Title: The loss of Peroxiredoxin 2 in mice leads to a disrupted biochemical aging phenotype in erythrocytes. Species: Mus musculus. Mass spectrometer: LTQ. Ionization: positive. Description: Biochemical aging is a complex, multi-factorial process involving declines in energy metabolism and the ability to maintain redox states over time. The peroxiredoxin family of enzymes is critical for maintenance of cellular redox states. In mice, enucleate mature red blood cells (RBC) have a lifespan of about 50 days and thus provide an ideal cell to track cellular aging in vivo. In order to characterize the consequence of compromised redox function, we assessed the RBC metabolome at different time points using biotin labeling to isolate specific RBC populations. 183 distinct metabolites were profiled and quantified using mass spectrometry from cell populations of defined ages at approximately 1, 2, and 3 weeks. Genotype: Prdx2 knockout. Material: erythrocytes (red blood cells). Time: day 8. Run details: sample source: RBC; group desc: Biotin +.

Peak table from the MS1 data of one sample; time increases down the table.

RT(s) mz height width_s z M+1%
187 476.2 6.1e4 2 1 25
187 155.1 1.8e4 35 - -
187 481.3 6.8e3 3 - -
188 490.2 5.7e4 2 1 22
188 338.2 1.1e4 2 - -
188 495.2 9.8e3 2 - -
188 410.1 1.4e4 4 - -
189 129.1 3.8e4 36 - -
189 191.1 1.6e4 34 - -
189 504.2 8.1e3 3 1 46
189 252.1 7.4e3 12 - -
189 226.2 9.9e3 11 - -
189 412.9 8.2e3 4 - -
189 298.1 7.3e3 2 - -
189 427.2 6.9e3 2 - -
190 388.0 8.2e3 2 - -
191 470.6 4.6e4 2 1 13
191 448.7 3.2e4 3 - -
191 348.1 3.2e4 2 - -
191 332.0 1.1e4 4 - -
191 462.1 8.2e3 2 - -
191 275.9 5.7e4 3 - -
191 255.1 5.5e4 2 - -
191 277.0 2.0e4 2 - -
191 248.1 1.5e4 6 - -
191 262.1 1.4e4 4 - -
191 327.2 1.3e4 2 - -
191 351.1 1.2e4 3 - -
191 319.1 1.2e4 3 - -
191 317.5 1.1e4 5 - -
191 518.7 1.1e4 3 - -
191 469.9 1.1e4 4 - -
191 633.0 1.1e4 3 - -
191 627.3 9.2e3 3 - -
191 359.3 9.0e3 4 - -
191 138.2 1.6e4 14 - -
191 316.0 9.6e3 3 - -
191 633.9 7.1e3 3 - -
191 326.2 7.0e3 3 - -
192 558.1 9.3e3 2 - -
193 188.1 2.3e4 25 - -
193 133.1 1.7e4 48 - -
193 320.1 1.2e4 2 - -
193 160.2 1.5e4 27 - -
193 118.2 1.4e4 48 - -
193 189.1 2.1e4 5 - -
193 410.3 1.5e4 8 - -
194 520.2 6.4e4 2 1 23
194 172.2 4.0e4 8 - -
194 460.2 1.3e4 2 - -
194 226.1 1.9e4 4 - -
194 525.4 1.0e4 2 - -
194 539.2 7.3e3 3 1 34
195 534.3 4.3e4 2 1 22
195 464.2 3.0e4 3 1 35
195 462.0 1.2e4 2 1 43
195 260.0 9.2e3 13 - -
196 361.2 2.9e4 2 1 18
196 323.4 2.3e4 8 - -
196 296.1 1.6e4 3 - -
196 295.2 1.4e4 3 - -
196 349.1 1.4e4 2 1 23
196 237.1 1.2e4 21 - -
196 259.1 8.9e3 5 - -
196 517.1 1.1e4 2 1 32
198 121.2 2.0e4 13 - -
198 392.1 8.2e3 13 - -
199 485.2 1.8e4 2 1 46
199 149.0 6.4e4 47 - -
199 315.2 1.3e4 2 - -
199 298.1 6.9e3 11 - -
200 564.3 4.9e4 2 1 31
200 569.5 7.2e3 2 1 26
200 286.1 8.9e3 5 - -
201 578.3 2.6e4 2 1 34
201 412.3 1.2e4 7 - -
201 504.2 9.2e3 2 1 27
201 408.8 8.8e3 16 - -
201 360.2 6.8e3 4 - -
202 208.1 2.6e4 13 - -
202 252.1 8.4e3 10 - -
203 119.1 1.3e4 22 - -
203 268.1 9.6e3 13 - -
204 174.1 5.2e4 5 - -
204 303.3 8.2e3 5 - -
204 278.3 1.9e4 17 - -
204 293.1 1.1e4 3 - -
204 210.0 4.6e4 17 - -
204 300.9 2.5e4 2 - -
204 211.0 2.5e4 10 - -
204 290.8 1.1e4 2 - -
204 267.1 1.1e4 4 - -
204 282.0 1.0e4 3 - -
205 285.1 1.5e4 4 - -
205 322.6 1.3e4 3 - -
205 341.2 7.6e3 4 - -
205 265.1 7.2e3 5 - -
205 399.3 7.1e3 10 - -
205 193.2 1.7e4 16 - -
205 302.0 1.4e4 6 - -
206 192.1 3.9e4 3 - -
206 175.0 3.6e4 35 - -
206 608.3 3.5e4 1 1 28
206 146.1 2.5e4 3 - -
206 622.3 2.2e4 2 1 19
206 411.7 2.1e4 11 - -
206 303.0 8.6e3 4 - -
206 361.2 8.0e3 3 - -
207 195.1 6.1e4 34 - -
207 376.9 8.9e3 2 - -
207 124.1 6.0e4 22 - -
207 251.1 1.8e4 22 - -
207 275.0 6.8e3 4 - -
207 157.2 2.8e4 22 - -
207 408.3 1.0e4 3 - -
208 176.1 2.9e4 7 - -
208 159.1 2.4e4 7 - -
208 329.2 1.9e4 3 - -
208 413.2 9.2e3 3 - -
208 387.3 7.2e3 5 - -
209 158.2 1.9e4 9 - -
209 128.2 1.7e4 5 - -
209 412.5 7.2e3 6 - -
209 177.0 2.4e4 34 - -
209 207.0 2.1e4 22 - -
209 261.1 7.5e3 7 - -
210 652.3 3.2e4 2 1 28
210 464.1 3.2e4 2 1 25
210 441.1 9.2e3 2 1 23
210 470.1 8.4e3 2 1 45
210 260.0 8.1e3 4 - -
211 335.2 1.5e4 6 - -
211 370.2 1.2e4 2 - -
211 666.3 9.9e3 2 1 45
211 165.0 2.7e4 35 - -
211 141.2 1.7e4 6 - -
211 342.2 1.1e4 2 - -
212 389.3 1.6e4 2 - -
212 390.4 1.2e4 3 - -
212 295.0 9.9e3 8 - -
212 101.2 9.4e3 21 - -
212 411.1 2.4e4 10 - -
212 409.2 1.1e4 6 - -
213 289.1 2.4e4 6 - -
213 281.1 1.6e4 7 - -
213 583.3 1.5e4 2 - -
213 580.0 6.2e4 2 - -
213 424.2 5.7e4 2 - -
213 581.1 4.5e4 2 1 37
213 448.8 4.0e4 3 - -
213 596.9 3.7e4 3 1 58
213 430.6 2.9e4 4 - -
213 360.2 2.7e4 3 - -
213 449.9 2.2e4 3 - -
213 307.0 1.7e4 3 - -
213 359.2 1.6e4 6 - -
213 420.1 1.4e4 2 - -
213 369.3 1.1e4 6 - -
213 452.9 1.0e4 3 - -
213 400.3 1.0e4 4 - -
213 613.3 9.7e3 4 - -
213 600.8 9.6e3 2 - -
213 345.2 8.0e3 8 - -
213 383.9 6.7e4 2 - -
213 415.1 5.8e4 2 - -
213 418.3 4.5e4 3 - -
213 416.2 4.2e4 2 - -
213 316.0 3.3e4 2 - -
213 241.0 3.3e4 3 - -
213 330.0 3.0e4 5 - -
213 450.6 3.0e4 3 - -
213 228.1 2.8e4 1 - -
213 412.2 2.4e4 3 - -
213 399.0 2.2e4 3 - -
213 428.1 1.9e4 4 - -
213 599.1 1.4e4 2 - -
213 330.9 1.3e4 4 - -
213 413.0 1.3e4 6 - -
213 608.2 9.7e3 3 - -
213 564.1 9.0e3 2 - -
213 616.8 8.9e3 4 - -
213 470.1 8.2e3 3 - -
213 458.4 8.0e3 4 - -
213 99.3 7.8e3 1 - -
214 425.2 5.6e4 4 - -
214 233.1 5.5e4 2 - -
214 427.2 4.1e4 2 - -
214 596.0 3.3e4 2 - -
214 426.2 3.2e4 2 - -
214 594.0 3.1e4 2 - -
214 577.9 3.0e4 2 - -
214 414.2 2.7e4 2 - -
214 308.2 1.5e4 2 - -
214 375.4 1.2e4 4 - -
214 277.1 1.1e4 4 - -
214 603.8 1.0e4 2 1 62
214 602.8 1.0e4 3 - -
214 276.2 9.5e3 2 - -
214 343.3 8.8e3 3 - -
214 517.1 7.3e3 4 - -
214 598.4 7.1e3 4 - -
214 433.1 7.0e3 3 - -
214 195.4 5.4e4 2 - -
214 134.3 5.0e4 4 - -
214 610.8 3.8e4 2 - -
214 443.8 2.9e4 3 - -
214 314.2 2.3e4 3 - -
214 422.2 2.2e4 2 - -
214 593.4 1.7e4 2 - -
214 381.1 1.7e4 4 - -
214 337.0 1.6e4 3 - -
214 421.2 1.5e4 3 - -
214 302.3 1.5e4 3 - -
214 340.2 1.4e4 2 - -
214 336.2 1.4e4 5 - -
214 429.2 1.2e4 4 - -
214 310.2 1.2e4 4 - -
214 437.0 1.2e4 2 - -
214 338.1 1.1e4 3 - -
214 292.2 1.1e4 2 - -
214 380.2 1.0e4 3 - -
214 454.9 9.0e3 2 - -
214 605.9 8.3e3 3 - -
214 442.3 7.4e3 1 - -
214 607.1 6.9e3 2 - -
214 311.0 2.3e4 4 - -
214 265.1 1.8e4 5 - -
214 461.0 1.2e4 5 - -
214 320.3 1.1e4 5 - -
214 306.1 8.6e3 5 - -
214 701.6 7.4e3 2 - -
215 329.8 3.5e4 15 - -
215 297.9 3.0e4 3 - -
215 357.3 2.6e4 2 - -
215 311.8 1.6e4 2 - -
215 140.2 1.6e4 2 - -
215 291.1 1.5e4 3 - -
215 697.5 9.8e3 1 - -
215 328.3 9.7e3 4 - -
215 333.0 9.5e3 5 - -
215 309.0 1.2e4 4 - -
215 463.4 1.1e4 3 - -
215 364.2 9.4e3 3 - -
215 322.6 7.6e3 3 - -
216 394.4 4.1e4 3 - -
216 296.1 1.4e4 14 - -
216 810.5 6.8e3 4 - -
217 262.1 1.3e4 5 - -
217 478.2 9.6e3 2 - -
217 365.2 7.8e3 2 - -
217 343.2 6.4e4 2 - -
217 344.2 3.0e4 2 1 35
217 342.2 1.2e4 3 - -
219 190.0 5.7e4 3 - -
219 379.1 3.4e4 3 1 19
219 383.4 1.4e4 11 - -
219 377.1 7.5e3 2 - -
219 378.0 2.5e4 2 - -
219 740.3 1.1e4 3 1 38
219 408.8 1.0e4 5 - -
219 263.1 9.0e3 5 - -
219 463.4 9.0e3 3 - -
219 371.0 8.4e3 3 - -
219 460.2 7.4e3 4 - -
219 464.0 5.7e4 2 1 31
219 486.0 7.2e3 3 - -
220 386.3 1.6e4 3 - -
220 329.3 1.6e4 3 - -
220 339.1 8.2e3 3 - -
220 353.3 7.0e3 9 - -
220 461.4 6.9e3 6 - -
220 459.4 8.8e3 6 - -
221 303.2 7.0e3 2 - -
222 459.2 7.7e3 8 - -
222 394.4 4.9e4 3 - -
222 409.9 9.5e3 3 - -
222 393.1 1.3e4 2 - -
223 401.3 3.9e4 2 - -
223 319.1 2.2e4 3 - -
223 784.2 6.9e3 3 - -
223 408.3 2.3e4 3 - -
223 412.6 1.2e4 5 - -
223 337.4 1.1e4 2 - -
223 341.2 1.0e4 3 - -
224 176.1 2.4e4 37 - -
224 345.2 8.7e3 8 - -
225 428.0 6.9e3 2 - -
225 143.2 2.6e4 9 - -
225 160.2 2.4e4 15 - -
226 124.1 6.0e4 38 - -
226 321.2 4.5e4 2 1 28
226 423.3 3.5e4 3 1 13
226 240.1 3.3e4 3 - -
226 315.1 1.6e4 2 - -
226 121.2 1.4e4 27 - -
226 810.9 1.1e4 4 - -
226 358.2 8.1e3 3 - -
226 276.1 7.7e3 8 - -
227 430.3 2.4e4 2 1 32
227 167.0 5.6e4 95 - -
227 312.9 3.2e4 3 - -
227 290.0 2.0e4 3 - -
227 291.8 1.6e4 2 - -
227 409.1 1.4e4 6 - -
227 267.1 1.1e4 20 - -
227 266.0 1.0e4 5 - -
227 426.2 9.3e3 7 - -
228 149.0 6.6e4 23 - -
228 462.1 1.0e4 3 - -
228 343.3 6.9e3 3 - -
228 101.2 6.1e4 3 - -
228 164.1 4.0e4 75 - -
228 163.1 3.9e4 13 - -
228 346.2 1.3e4 3 - -
228 347.3 8.5e3 5 - -
228 379.0 3.1e4 2 1 24
228 361.2 2.7e4 2 - -
228 411.7 2.1e4 10 1 38
228 360.2 1.8e4 2 - -
228 384.3 1.3e4 2 - -
228 132.2 1.2e4 58 - -
228 362.2 1.1e4 2 - -
228 382.3 9.5e3 3 - -
228 322.4 9.3e3 2 - -
229 378.0 4.9e4 2 - -
229 458.2 2.9e4 2 - -
229 376.2 2.6e4 2 - -
229 383.3 2.4e4 3 - -
229 459.2 2.1e4 2 1 36
229 457.3 1.7e4 2 - -
229 375.4 1.6e4 3 - -
229 345.4 7.9e3 5 - -
229 377.0 3.0e4 4 - -
229 319.0 2.1e4 2 - -
229 254.1 2.0e4 2 - -
230 445.2 2.3e4 2 - -
230 445.9 1.4e4 3 1 28
230 125.2 8.5e3 36 - -
230 398.2 8.1e3 4 - -
230 452.2 1.2e4 2 - -
230 392.1 1.2e4 3 - -
230 315.3 1.0e4 8 - -
230 453.1 9.5e3 3 - -
231 432.2 1.3e4 2 1 39
231 434.1 9.2e3 3 - -
231 305.1 8.3e3 8 - -
231 409.6 1.2e4 5 - -
231 811.0 8.1e3 4 - -
233 467.3 2.6e4 2 1 44
233 474.9 8.1e3 3 - -
233 458.9 7.4e3 2 1 41
233 228.1 2.0e4 3 - -
233 474.3 1.6e4 2 - -
233 336.3 1.3e4 3 - -
233 390.4 9.4e3 15 - -
234 233.2 2.6e4 11 - -
234 412.2 9.5e3 2 - -
234 370.2 1.1e4 2 - -
234 376.3 7.4e3 2 - -
235 411.4 2.5e4 8 - -
235 394.5 5.9e4 13 - -
235 211.1 3.5e4 3 - -
235 189.0 3.4e4 2 - -
235 119.1 1.2e4 27 - -
235 491.7 8.1e3 3 - -
235 435.3 7.1e3 5 - -
236 489.3 2.4e4 2 1 29
236 306.1 8.4e3 7 - -
236 619.0 2.7e4 2 - -
236 244.1 2.5e4 3 - -
236 620.0 2.0e4 3 1 47
236 496.3 2.0e4 2 1 31
236 337.1 8.2e3 15 - -
236 456.1 7.2e3 3 - -
236 346.1 1.2e4 5 - -
236 388.2 1.1e4 4 - -
236 405.2 1.1e4 4 - -
236 617.8 9.9e3 2 - -
236 415.1 8.5e3 3 - -
237 604.0 4.5e4 1 1 35
237 625.9 4.3e4 2 - -
237 304.1 3.5e4 2 - -
237 627.0 3.5e4 2 1 46
237 603.0 3.3e4 2 - -
237 402.3 1.6e4 3 - -
237 605.9 1.5e4 2 1 41
237 387.2 1.1e4 3 - -
237 413.2 1.0e4 10 - -
237 334.0 1.0e4 7 - -
237 620.9 8.6e3 3 1 53
237 624.9 5.8e4 1 - -
237 300.2 4.5e4 2 - -
237 323.3 2.7e4 5 - -
237 602.1 2.3e4 3 - -
237 410.2 2.1e4 3 - -
237 386.2 1.8e4 2 - -
237 333.1 1.4e4 2 - -
237 404.1 1.3e4 2 - -
237 144.2 9.9e3 40 - -
237 403.2 9.6e3 2 - -
